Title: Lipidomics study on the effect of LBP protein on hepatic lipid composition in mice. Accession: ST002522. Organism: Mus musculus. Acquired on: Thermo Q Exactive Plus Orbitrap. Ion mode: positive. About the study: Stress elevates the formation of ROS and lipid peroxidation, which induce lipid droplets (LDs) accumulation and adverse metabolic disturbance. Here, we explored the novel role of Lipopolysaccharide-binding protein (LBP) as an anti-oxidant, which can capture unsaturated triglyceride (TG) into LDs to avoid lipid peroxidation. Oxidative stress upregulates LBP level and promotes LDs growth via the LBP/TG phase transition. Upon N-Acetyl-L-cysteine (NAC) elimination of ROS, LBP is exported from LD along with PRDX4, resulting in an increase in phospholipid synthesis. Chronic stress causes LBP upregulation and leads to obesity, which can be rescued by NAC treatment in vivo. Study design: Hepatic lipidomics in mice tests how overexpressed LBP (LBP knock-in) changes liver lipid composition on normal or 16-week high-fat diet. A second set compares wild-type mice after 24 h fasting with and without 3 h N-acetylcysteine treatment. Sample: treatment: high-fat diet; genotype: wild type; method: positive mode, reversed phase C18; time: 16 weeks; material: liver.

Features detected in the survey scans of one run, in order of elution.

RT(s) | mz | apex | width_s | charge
585 | 909.870 | 1.3e5 | 11 | -
585 | 758.226 | 1.3e5 | 12 | -
586 | 750.547 | 4.6e5 | 7 | 1
586 | 742.578 | 2.7e5 | 10 | 1
586 | 226.953 | 2.6e5 | 12 | -
586 | 886.636 | 1.6e5 | 7 | -
586 | 631.494 | 1.5e5 | 8 | -
586 | 304.896 | 1.3e5 | 13 | -
586 | 283.264 | 1.2e5 | 14 | -
586 | 301.142 | 1.2e5 | 12 | -
588 | 661.484 | 4.8e5 | 11 | 1
588 | 653.458 | 4.1e5 | 5 | -
588 | 677.458 | 1.8e5 | 10 | -
589 | 816.593 | 1.3e6 | 6 | 1
589 | 810.507 | 9.7e5 | 7 | 1
589 | 878.493 | 2.6e5 | 5 | 1
589 | 872.477 | 1.8e5 | 4 | -
589 | 275.202 | 1.0e5 | 15 | -
589 | 827.567 | 1.0e5 | 10 | -
590 | 932.627 | 8.6e5 | 7 | 1
590 | 655.569 | 5.4e5 | 7 | -
590 | 915.600 | 2.4e5 | 6 | -
590 | 863.564 | 1.7e5 | 4 | -
590 | 253.181 | 9.9e4 | 15 | -
590 | 271.192 | 9.7e4 | 15 | -
592 | 832.588 | 2.5e6 | 8 | 1
592 | 629.554 | 2.2e6 | 7 | 1
592 | 889.584 | 1.1e6 | 7 | 1
592 | 253.217 | 3.4e5 | 49 | -
592 | 820.626 | 2.9e5 | 10 | -
592 | 781.642 | 2.4e5 | 39 | -
593 | 1690.181 | 2.3e6 | 6 | 1
593 | 1273.886 | 2.3e6 | 6 | -
593 | 208.905 | 2.1e6 | 7 | -
593 | 845.592 | 1.8e6 | 6 | 2
593 | 1274.391 | 1.4e6 | 7 | -
593 | 878.641 | 9.7e5 | 7 | 1
593 | 911.567 | 8.4e5 | 7 | 1
593 | 1312.853 | 7.9e5 | 6 | -
593 | 918.557 | 7.4e5 | 10 | 1
593 | 893.653 | 7.0e5 | 10 | 1
593 | 436.779 | 6.4e5 | 7 | -
593 | 844.582 | 6.3e5 | 7 | -
593 | 854.080 | 6.2e5 | 5 | -
593 | 835.727 | 6.2e5 | 6 | -
593 | 214.143 | 5.9e5 | 7 | -
593 | 976.537 | 5.6e5 | 8 | 1
593 | 941.563 | 5.5e5 | 10 | 1
593 | 887.570 | 5.4e5 | 8 | 1
593 | 993.570 | 5.2e5 | 7 | -
593 | 934.532 | 5.0e5 | 7 | 1
593 | 214.149 | 4.1e5 | 7 | -
593 | 954.553 | 3.6e5 | 8 | -
593 | 892.658 | 3.4e5 | 8 | -
593 | 214.394 | 3.2e5 | 7 | -
593 | 900.572 | 3.1e5 | 8 | -
593 | 202.648 | 3.1e5 | 4 | -
593 | 286.239 | 2.9e5 | 48 | -
593 | 1002.521 | 2.4e5 | 8 | -
593 | 314.279 | 1.9e5 | 12 | -
593 | 245.227 | 1.9e5 | 19 | -
593 | 211.134 | 1.8e5 | 12 | -
593 | 241.217 | 1.5e5 | 31 | -
593 | 288.255 | 1.3e5 | 22 | -
594 | 301.543 | 8.2e5 | 10 | -
594 | 882.599 | 6.9e5 | 7 | 1
594 | 914.544 | 6.6e5 | 8 | 1
594 | 992.561 | 5.0e5 | 8 | -
594 | 875.794 | 4.4e5 | 8 | -
594 | 986.544 | 3.2e5 | 8 | -
594 | 1043.521 | 3.2e5 | 8 | -
594 | 214.400 | 3.0e5 | 5 | -
594 | 832.079 | 2.2e5 | 7 | -
594 | 328.257 | 2.1e5 | 8 | -
594 | 257.139 | 1.7e5 | 18 | -
594 | 281.212 | 1.7e5 | 19 | -
594 | 551.506 | 1.6e5 | 19 | -
594 | 249.149 | 1.3e5 | 11 | -
596 | 798.603 | 1.7e6 | 10 | 1
596 | 876.802 | 8.0e5 | 8 | -
596 | 251.202 | 4.5e5 | 51 | -
596 | 820.587 | 3.5e5 | 10 | -
596 | 1006.484 | 2.5e5 | 8 | -
596 | 309.244 | 2.1e5 | 12 | -
596 | 280.236 | 1.8e5 | 31 | -
596 | 354.338 | 1.4e5 | 11 | -
596 | 328.322 | 1.3e5 | 28 | -
597 | 746.513 | 2.2e6 | 7 | 1
597 | 632.528 | 1.5e6 | 7 | 1
597 | 637.483 | 1.4e6 | 7 | 1
597 | 744.593 | 9.4e5 | 8 | 1
597 | 768.496 | 6.4e5 | 5 | -
597 | 653.458 | 5.2e5 | 5 | -
597 | 660.561 | 4.2e5 | 4 | -
597 | 904.833 | 2.9e5 | 4 | -
597 | 296.231 | 2.8e5 | 20 | -
599 | 776.524 | 1.0e6 | 5 | 1
599 | 790.539 | 9.7e5 | 10 | 1
599 | 830.571 | 1.9e5 | 8 | -
600 | 750.546 | 2.3e6 | 9 | 1
600 | 703.474 | 1.8e6 | 6 | 1
600 | 710.577 | 7.8e5 | 7 | 1
600 | 288.923 | 3.8e5 | 9 | -
600 | 365.107 | 2.2e5 | 9 | -
600 | 226.952 | 2.2e5 | 11 | -
600 | 764.576 | 2.1e5 | 7 | -
600 | 220.936 | 1.5e5 | 9 | -
600 | 413.268 | 1.3e5 | 9 | -
600 | 627.538 | 1.2e5 | 9 | -
600 | 301.142 | 1.1e5 | 5 | -
601 | 862.562 | 4.5e5 | 9 | 1
601 | 788.590 | 2.6e5 | 7 | -
601 | 611.468 | 2.3e5 | 8 | -
601 | 794.514 | 2.2e5 | 7 | -
601 | 792.593 | 2.0e5 | 7 | -
601 | 857.761 | 1.9e5 | 8 | 1
601 | 304.896 | 1.5e5 | 7 | -
601 | 285.207 | 1.2e5 | 8 | -
601 | 219.175 | 1.0e5 | 7 | -
603 | 840.578 | 1.2e6 | 9 | 1
603 | 998.294 | 8.4e5 | 7 | 1
603 | 770.609 | 4.9e5 | 7 | 1
603 | 231.124 | 1.1e5 | 5 | -
603 | 261.222 | 9.7e4 | 8 | -
603 | 586.544 | 9.7e4 | 8 | -
604 | 772.528 | 2.6e6 | 7 | 1
604 | 757.057 | 1.3e6 | 5 | -
604 | 818.527 | 5.1e5 | 5 | 1
604 | 892.529 | 4.7e5 | 7 | 1
604 | 814.513 | 4.6e5 | 5 | -
604 | 793.624 | 3.9e5 | 5 | -
604 | 886.514 | 3.7e5 | 5 | -
604 | 876.506 | 3.7e5 | 5 | -
604 | 606.514 | 2.8e5 | 7 | 1
604 | 384.336 | 2.1e5 | 11 | -
604 | 776.562 | 1.9e5 | 8 | -
604 | 900.802 | 1.9e5 | 7 | -
604 | 746.568 | 1.7e5 | 5 | -
604 | 943.492 | 1.4e5 | 5 | -
604 | 609.456 | 1.4e5 | 5 | -
604 | 237.186 | 1.4e5 | 31 | -
604 | 881.837 | 1.4e5 | 9 | -
604 | 329.234 | 1.3e5 | 8 | -
604 | 460.365 | 1.2e5 | 8 | -
604 | 741.528 | 1.1e5 | 8 | -
605 | 874.789 | 5.0e5 | 5 | 1
605 | 882.613 | 4.2e5 | 5 | 1
605 | 904.837 | 3.2e5 | 5 | -
605 | 887.564 | 3.1e5 | 5 | -
605 | 902.823 | 2.8e5 | 7 | 1
605 | 708.515 | 2.7e5 | 7 | -
605 | 526.433 | 2.2e5 | 4 | -
605 | 237.222 | 1.4e5 | 11 | -
605 | 227.202 | 1.3e5 | 9 | -
605 | 837.552 | 1.3e5 | 5 | -
605 | 577.521 | 1.3e5 | 8 | -
605 | 243.124 | 1.2e5 | 9 | -
605 | 265.181 | 1.2e5 | 8 | -
605 | 267.233 | 1.0e5 | 9 | -
605 | 540.449 | 1.0e5 | 8 | -
605 | 330.302 | 9.8e4 | 8 | -
607 | 770.064 | 1.2e6 | 5 | 2
607 | 820.590 | 1.1e6 | 5 | -
607 | 876.804 | 8.3e5 | 5 | 1
607 | 1516.134 | 5.2e5 | 5 | -
607 | 768.589 | 4.6e5 | 4 | -
607 | 823.606 | 4.3e5 | 5 | -
607 | 842.529 | 3.5e5 | 5 | -
607 | 868.546 | 1.8e5 | 5 | -
608 | 1494.152 | 1.2e6 | 4 | 1
608 | 844.542 | 9.5e5 | 6 | -
608 | 840.529 | 6.3e5 | 5 | -
608 | 819.638 | 5.9e5 | 5 | -
608 | 880.538 | 5.4e5 | 4 | -
608 | 918.547 | 5.0e5 | 5 | -
609 | 822.042 | 8.5e5 | 4 | -
610 | 807.578 | 2.5e6 | 9 | 2
610 | 730.541 | 8.4e5 | 8 | -
612 | 796.585 | 1.6e6 | 7 | 2
612 | 1212.377 | 1.3e6 | 7 | 2
612 | 932.624 | 1.1e6 | 5 | -
612 | 780.638 | 5.7e5 | 44 | -
613 | 1584.104 | 2.5e6 | 5 | -
613 | 301.540 | 2.0e6 | 10 | -
613 | 818.571 | 1.3e6 | 10 | -
613 | 327.254 | 7.1e5 | 72 | -
614 | 301.549 | 2.7e6 | 8 | -
614 | 1625.137 | 2.2e6 | 5 | 1
614 | 203.155 | 1.4e6 | 7 | -
614 | 424.779 | 9.3e5 | 5 | -
615 | 1642.181 | 2.8e6 | 9 | 1
615 | 821.593 | 2.7e6 | 6 | 2
615 | 1237.887 | 1.7e6 | 5 | -
615 | 854.641 | 9.4e5 | 7 | -
617 | 833.087 | 2.6e6 | 6 | -
617 | 757.625 | 1.4e6 | 6 | 1
617 | 783.640 | 1.2e6 | 6 | -
617 | 848.619 | 1.1e6 | 4 | -
617 | 1618.181 | 8.5e5 | 4 | 1
617 | 277.217 | 7.2e5 | 205 | -
